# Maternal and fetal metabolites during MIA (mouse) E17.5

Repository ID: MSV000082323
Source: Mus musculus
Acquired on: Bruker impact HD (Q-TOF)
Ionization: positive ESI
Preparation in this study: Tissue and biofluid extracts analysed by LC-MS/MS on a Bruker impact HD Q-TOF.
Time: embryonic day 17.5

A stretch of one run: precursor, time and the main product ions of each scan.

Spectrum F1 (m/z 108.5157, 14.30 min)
M/Z	87.0027	95.0093	96.0084	97.8997	98.0026	98.0487	98.9291
int	768	435	1000	290	377	464	275

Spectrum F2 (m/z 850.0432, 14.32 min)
M/Z	248.9103	319.9323	471.9699	543.9621	563.9796	655.9896	658.4531	675.9968	740.8410	808.0018	808.1165	809.0173	850.0493
int	45	44	48	147	67	67	41	91	42	1000	42	196	320

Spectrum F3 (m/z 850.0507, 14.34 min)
M/Z	151.0751	175.9937	194.0089	339.9271	451.9456	453.8802	521.7811	524.9642	528.2478	533.8670	543.9704	552.0323	563.9841	616.1526	621.6124	649.2701	675.9975	695.9731	698.8186	706.9030	747.8570	758.3939	807.8633	807.9182	808.0027	809.0049	810.0031	850.0461
int	41	86	50	71	43	65	43	45	41	52	67	67	47	48	52	52	89	56	61	45	47	52	52	158	1000	186	60	607

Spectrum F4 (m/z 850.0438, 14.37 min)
M/Z	299.9254	340.9167	523.9528	675.9842	693.9792	807.9974	809.0030	809.9963	850.0486
int	46	82	86	66	60	1000	224	50	414

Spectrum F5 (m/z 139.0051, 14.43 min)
M/Z	79.0250	84.0917	90.9495	95.9724	98.9732	99.9476	110.0105	116.9813	118.9432	120.9941	124.9985	125.9513	126.0139	126.9691	134.9951	139.0045
int	146	98	83	130	1000	134	55	559	47	177	91	67	138	154	126	386

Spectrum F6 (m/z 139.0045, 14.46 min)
M/Z	78.9852	96.9708	98.9736	103.0724	104.0162	116.9855	120.9921	121.9933	125.9622	126.9718	128.9749	129.9780	131.9630	139.0054
int	88	125	1000	88	133	321	71	125	112	133	100	62	96	454

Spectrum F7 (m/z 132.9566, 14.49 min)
M/Z	80.9917	86.0978	90.9027	90.9390	100.0008	114.9438	132.9556
int	137	384	126	111	158	111	1000

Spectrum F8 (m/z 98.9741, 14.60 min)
M/Z	77.9930	87.0045	90.9854	96.0086	98.9736
int	60	60	51	50	1000

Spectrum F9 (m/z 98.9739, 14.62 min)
M/Z	77.9978	87.0029	96.0072	98.9738
int	31	63	43	1000

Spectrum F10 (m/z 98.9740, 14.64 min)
M/Z	77.9968	83.9926	87.0020	88.0004	97.0076	98.9735
int	69	54	48	121	58	1000

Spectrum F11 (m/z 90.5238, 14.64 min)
M/Z	77.9959	87.0033	88.0032	88.0232
int	102	1000	249	197

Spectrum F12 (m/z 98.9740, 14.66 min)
M/Z	77.9954	87.0034	88.0050	95.9977	96.0089	97.0083	98.9740
int	43	115	70	81	72	47	1000

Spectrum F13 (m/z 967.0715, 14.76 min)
M/Z	247.9133	250.9159	451.4015	451.9467	457.8999	501.9327	546.6806	546.9557	563.9722	583.6863	612.6539	639.0301	666.6500	675.7755	677.9612	693.6492	697.6898	710.4639	799.2136	841.7379	846.7160	848.7517	902.3290	922.0143	922.9388	923.0079	925.0236	926.5229
int	106	115	133	102	102	84	89	111	80	133	80	128	102	97	80	84	102	80	111	93	80	80	80	1000	97	93	84	142

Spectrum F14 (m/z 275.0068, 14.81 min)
M/Z	111.9824	126.9827	128.9650	131.9457	132.9565	142.9539	150.9655	153.9957	154.9934	158.9317	172.9814	173.9584	173.9857	174.2112	186.0822	188.9969	191.9721	192.9008	209.9812	210.9841	214.9886	215.9756	231.0070	233.0043	233.9813	234.9546	251.9795	273.2649
int	144	96	85	74	633	467	185	78	85	104	122	1000	244	96	93	93	526	119	185	81	385	196	93	137	130	78	163	100

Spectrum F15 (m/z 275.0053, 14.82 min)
M/Z	98.9688	131.9501	132.9592	141.0679	142.9530	154.9356	155.9707	172.9818	173.9586	176.9375	182.0004	189.0037	191.9690	205.9926	207.9836	208.9616	209.9850	214.9117	214.9867	215.9801	216.9825	221.1361	226.9572	233.9678	234.9638	250.9621	251.9865	273.1637
int	89	203	458	127	369	81	169	89	508	85	93	93	1000	123	119	119	97	85	365	411	144	114	140	254	165	127	186	89

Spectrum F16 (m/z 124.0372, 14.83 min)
M/Z	78.0335	80.0476	99.9481	112.9420	113.9621	114.9681	116.9615	124.0371
int	31	40	23	40	80	34	32	1000

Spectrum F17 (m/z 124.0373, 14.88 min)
M/Z	80.0503	102.9677	119.0167	124.0374
int	123	37	74	1000

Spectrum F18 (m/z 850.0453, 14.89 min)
M/Z	135.9760	167.9404	219.9392	221.9433	229.9160	236.9584	248.9155	299.9246	319.9329	332.9886	340.9180	359.9529	413.9961	452.9305	470.1817	543.9543	575.7097	585.6823	591.9890	635.9811	656.0068	675.9904	695.9737	755.1679	808.0053	809.0100	810.0197	850.0414
int	47	79	45	59	47	51	45	76	68	49	142	76	79	47	72	55	81	85	51	91	49	176	64	51	1000	146	47	376

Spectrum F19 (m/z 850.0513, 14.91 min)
M/Z	431.9594	571.2916	675.9796	693.9869	807.8809	807.9986	808.9987	850.0446
int	40	44	110	52	43	1000	244	436

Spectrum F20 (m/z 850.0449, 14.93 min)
M/Z	230.8861	254.9733	257.9514	431.9328	432.9320	451.9431	456.9621	583.9697	590.5976	630.2134	675.9913	677.0043	691.4130	694.0312	724.2862	807.9384	807.9962	809.0085	850.0450
int	46	53	51	51	61	75	53	47	40	53	79	40	49	56	47	112	1000	70	375

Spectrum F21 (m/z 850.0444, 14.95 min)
M/Z	316.0296	317.9295	319.9658	329.9431	391.9411	451.9560	478.7094	513.2263	530.1965	544.9762	560.9422	564.0136	648.3530	675.9804	693.9965	807.9991	808.2672	809.0062	810.0154	822.6993	848.4826	850.0566
int	88	48	55	57	44	143	60	49	44	57	51	49	59	159	75	1000	55	137	68	42	42	441

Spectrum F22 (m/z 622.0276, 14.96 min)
M/Z	101.9907	243.9343	244.9243	248.9789	267.9382	289.8923	294.8334	308.7997	311.9308	317.8720	329.9651	331.9442	350.9551	389.7714	391.9618	436.9390	445.8301	496.0154	496.7889	514.9027	516.8942	547.5161	561.5178	561.9061	577.4857	581.8502	608.5638	622.0300
int	126	115	107	81	111	126	119	96	85	111	89	85	137	93	96	104	96	119	81	78	122	111	78	111	144	81	100	1000

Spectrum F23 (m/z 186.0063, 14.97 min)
M/Z	82.9333	84.9574	85.9614	92.9501	97.9705	98.9740	99.9780	101.0054	102.0904	111.0054	113.9626	114.0145	116.9247	116.9673	116.9837	121.0065	121.0950	127.0367	128.9629	133.9287	134.9926	141.0056	144.9844	145.0043	161.9706	163.0179	181.0266	182.0353
int	81	470	72	78	100	1000	122	84	78	75	100	90	93	72	249	134	69	69	122	100	128	78	65	165	84	230	78	78

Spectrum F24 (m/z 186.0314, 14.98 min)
M/Z	84.9582	95.0241	98.9735	100.9417	101.0129	112.9422	113.9302	113.9523	116.0592	116.9858	121.0031	125.9817	132.9850	135.9975	139.9966	141.0094	142.9587	143.9908	144.9819	145.0040	146.0776	151.9979	163.0195	164.0281	170.0120	172.9645	174.9023	179.0444
int	335	57	1000	47	90	47	84	61	59	133	55	94	63	53	63	49	76	51	57	256	63	51	223	157	53	65	61	55

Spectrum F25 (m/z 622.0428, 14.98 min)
M/Z	247.9170	265.9441	267.9468	269.9321	274.9352	278.8448	285.9537	286.9375	309.9548	312.9565	321.8164	333.9622	336.7304	348.3363	349.9791	353.9419	373.9636	438.8273	442.4930	455.9819	507.8149	515.3947	518.2731	530.1591	558.0133	563.8326	573.7610	579.4532
int	278	253	380	1000	443	506	354	304	329	278	266	329	291	291	316	291	342	266	430	266	278	456	342	380	278	329	354	329

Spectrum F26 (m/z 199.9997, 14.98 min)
M/Z	90.9431	98.9743	116.9745	116.9808	118.9422	134.9945	155.9740	156.9785	157.9720	158.0120	158.9859	159.9416	159.9658	174.9843	175.9831	177.0026	177.9818	178.9772
int	40	1000	97	109	81	148	99	96	305	57	44	59	135	91	121	58	62	53

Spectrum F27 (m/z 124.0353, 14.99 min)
M/Z	75.9488	78.0310	80.0487	84.9601	96.0413	100.9930	102.9403	108.9530	116.9715	124.0377
int	88	242	495	214	98	119	77	98	60	1000

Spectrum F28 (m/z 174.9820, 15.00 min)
M/Z	74.9351	84.9588	89.9371	90.9030	98.9742	100.9414	104.9231	105.0555	109.0977	110.9741	111.9864	116.9248	116.9846	128.0962	129.9918	132.9578	133.9246	134.9950	142.9512	146.9151	147.0257	149.9574	150.9675	155.9725	157.9764	159.9481	162.9874	173.0477
int	64	131	206	163	364	297	75	64	75	112	195	123	273	70	64	1000	80	80	623	80	75	166	749	714	222	91	88	86

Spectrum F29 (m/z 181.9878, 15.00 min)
M/Z	80.9457	84.9576	89.9358	97.9680	98.9744	101.0067	102.9653	113.9609	116.9849	120.9629	125.9558	125.9871	131.9720	134.0936	134.9971	138.9665	140.0018	140.9662	141.9580	143.0393	143.9994	150.9911	156.9682	158.9746	159.9640	161.9862	163.0005	177.9824
int	56	56	58	620	1000	65	63	139	197	60	74	89	123	60	54	121	224	92	517	60	67	69	58	132	145	60	63	67

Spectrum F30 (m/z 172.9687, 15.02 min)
M/Z	84.9571	89.9398	90.9018	90.9472	100.0217	100.9437	102.9973	108.9588	111.9828	125.0180	126.0536	129.9661	129.9987	130.9623	130.9889	131.9478	132.9573	133.9660	142.9515	144.0558	147.9645	148.9700	149.9595	150.9673	153.1273	153.9779	155.9735	167.9481
int	151	111	157	132	98	219	86	74	366	98	68	77	157	145	132	123	1000	175	619	98	102	105	175	295	71	286	745	86

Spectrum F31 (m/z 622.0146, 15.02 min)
M/Z	224.9583	227.9282	228.9076	240.2004	245.9367	248.9088	255.0169	265.9386	274.9161	280.2454	287.9521	289.9380	290.9151	291.9963	329.9701	332.9637	333.9723	349.9572	371.9782	373.9598	383.8107	398.7614	411.9799	413.9803	471.7369	474.8001	475.8200	560.8587
int	574	426	445	370	426	445	519	759	445	537	556	407	407	370	1000	648	685	445	481	426	463	445	593	815	574	426	426	519
